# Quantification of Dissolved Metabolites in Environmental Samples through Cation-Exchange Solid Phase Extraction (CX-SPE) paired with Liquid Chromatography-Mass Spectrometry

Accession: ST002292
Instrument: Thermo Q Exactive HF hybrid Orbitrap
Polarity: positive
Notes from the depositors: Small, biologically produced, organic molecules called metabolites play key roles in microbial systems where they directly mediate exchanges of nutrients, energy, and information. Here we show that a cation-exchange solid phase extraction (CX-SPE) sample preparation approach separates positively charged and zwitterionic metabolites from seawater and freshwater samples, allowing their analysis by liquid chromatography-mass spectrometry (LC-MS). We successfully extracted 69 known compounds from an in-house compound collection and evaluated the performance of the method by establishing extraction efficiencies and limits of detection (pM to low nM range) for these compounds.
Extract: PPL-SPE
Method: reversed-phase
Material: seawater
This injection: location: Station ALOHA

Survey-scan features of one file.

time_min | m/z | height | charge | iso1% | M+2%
0.69 | 492.649 | 5.5e6 | - | - | -
0.69 | 606.569 | 5.3e6 | - | - | -
0.69 | 546.614 | 5.2e6 | - | - | -
0.69 | 376.732 | 5.1e6 | - | - | -
0.69 | 96.922 | 5.1e6 | - | - | -
0.69 | 608.566 | 4.7e6 | - | - | -
0.69 | 550.608 | 4.7e6 | - | - | -
0.69 | 200.859 | 4.1e6 | - | - | -
0.69 | 604.572 | 3.5e6 | - | - | -
0.69 | 782.442 | 3.0e6 | - | - | -
0.69 | 664.528 | 2.9e6 | - | - | -
0.69 | 272.794 | 2.9e6 | - | - | -
0.69 | 486.658 | 2.9e6 | - | - | -
0.69 | 666.524 | 2.8e6 | - | - | -
0.69 | 388.711 | 2.6e6 | - | - | -
0.69 | 610.563 | 2.6e6 | - | - | -
0.69 | 780.445 | 2.5e6 | - | - | -
0.69 | 330.753 | 2.5e6 | - | - | -
0.69 | 784.439 | 2.5e6 | - | - | -
0.69 | 390.709 | 2.2e6 | - | - | -
0.69 | 552.605 | 2.2e6 | - | - | -
0.69 | 494.646 | 2.2e6 | - | - | -
0.69 | 448.667 | 2.1e6 | - | - | -
0.69 | 446.670 | 2.1e6 | - | - | -
0.69 | 506.626 | 1.9e6 | - | - | -
0.69 | 436.687 | 1.9e6 | - | - | -
0.69 | 668.521 | 1.9e6 | - | - | -
0.69 | 662.531 | 1.8e6 | - | - | -
0.69 | 332.750 | 1.8e6 | - | - | -
0.69 | 724.483 | 1.7e6 | - | - | -
0.69 | 544.617 | 1.6e6 | - | - | -
0.69 | 504.629 | 1.5e6 | - | - | -
0.69 | 564.585 | 1.4e6 | - | - | -
0.69 | 722.486 | 1.4e6 | - | - | -
0.69 | 386.714 | 1.4e6 | - | - | -
0.69 | 328.756 | 1.3e6 | - | - | -
0.69 | 450.664 | 1.3e6 | - | - | -
0.69 | 508.624 | 1.3e6 | - | - | -
0.69 | 378.729 | 1.2e6 | - | - | -
0.69 | 786.436 | 1.2e6 | - | - | -
0.69 | 622.543 | 1.2e6 | - | - | -
0.69 | 778.448 | 1.1e6 | - | - | -
0.69 | 566.582 | 1.1e6 | - | - | -
0.69 | 624.540 | 1.1e6 | - | - | -
0.69 | 726.480 | 1.0e6 | - | - | -
0.69 | 212.839 | 1.0e6 | - | - | -
0.69 | 392.706 | 1.0e6 | - | - | -
0.69 | 602.575 | 1.0e6 | - | - | -
0.69 | 214.836 | 9.8e5 | - | - | -
0.69 | 444.673 | 9.7e5 | - | - | -
0.69 | 612.560 | 9.6e5 | - | - | -
0.69 | 680.500 | 8.5e5 | - | - | -
0.69 | 840.400 | 8.3e5 | - | - | -
0.69 | 620.546 | 8.1e5 | - | - | -
0.69 | 670.519 | 7.9e5 | - | - | -
0.69 | 720.489 | 7.8e5 | - | - | -
0.69 | 554.602 | 7.6e5 | - | - | -
0.69 | 842.396 | 7.5e5 | - | - | -
0.69 | 682.498 | 7.5e5 | - | - | -
0.69 | 796.418 | 7.0e5 | - | - | -
0.69 | 532.606 | 6.9e5 | - | - | -
0.69 | 838.404 | 6.6e5 | - | - | -
0.69 | 502.632 | 6.4e5 | - | - | -
0.69 | 788.432 | 6.4e5 | - | - | -
0.69 | 510.620 | 6.4e5 | - | - | -
0.69 | 765.510 | 6.4e5 | - | - | -
0.69 | 763.512 | 6.3e5 | - | - | -
0.69 | 684.495 | 6.0e5 | - | - | -
0.69 | 112.896 | 5.8e5 | - | - | -
0.69 | 590.565 | 5.6e5 | - | - | -
0.69 | 270.797 | 2.3e6 | - | - | -
0.69 | 274.791 | 1.5e6 | - | - | -
0.69 | 562.588 | 1.1e6 | - | - | -
0.69 | 358.729 | 9.2e5 | - | - | -
0.69 | 416.688 | 8.9e5 | - | - | -
0.69 | 476.643 | 7.7e5 | - | - | -
0.69 | 474.647 | 7.7e5 | - | - | -
0.69 | 418.685 | 7.6e5 | - | - | -
0.69 | 360.726 | 7.5e5 | - | - | -
0.69 | 534.602 | 7.1e5 | - | - | -
0.69 | 478.640 | 6.1e5 | - | - | -
0.69 | 650.520 | 6.0e5 | - | - | -
0.69 | 302.768 | 5.8e5 | - | - | -
0.70 | 124.897 | 1.4e6 | - | - | -
0.70 | 126.895 | 1.3e6 | - | - | -
0.70 | 300.770 | 6.9e5 | - | - | -
0.70 | 792.470 | 5.6e5 | - | - | -
0.70 | 236.071 | 1.3e7 | 1 | 10 | 4
0.70 | 206.894 | 9.7e6 | - | - | -
0.70 | 208.891 | 6.3e6 | - | - | -
0.70 | 264.852 | 5.0e6 | - | - | -
0.70 | 324.808 | 5.0e6 | - | - | -
0.70 | 266.849 | 4.9e6 | - | - | -
0.70 | 382.766 | 4.8e6 | - | - | -
0.70 | 322.811 | 3.9e6 | - | - | -
0.70 | 440.725 | 3.3e6 | - | - | -
0.70 | 384.763 | 3.2e6 | - | - | -
0.70 | 380.769 | 3.0e6 | - | - | -
0.70 | 442.722 | 2.7e6 | - | - | -
0.70 | 326.805 | 2.5e6 | - | - | -
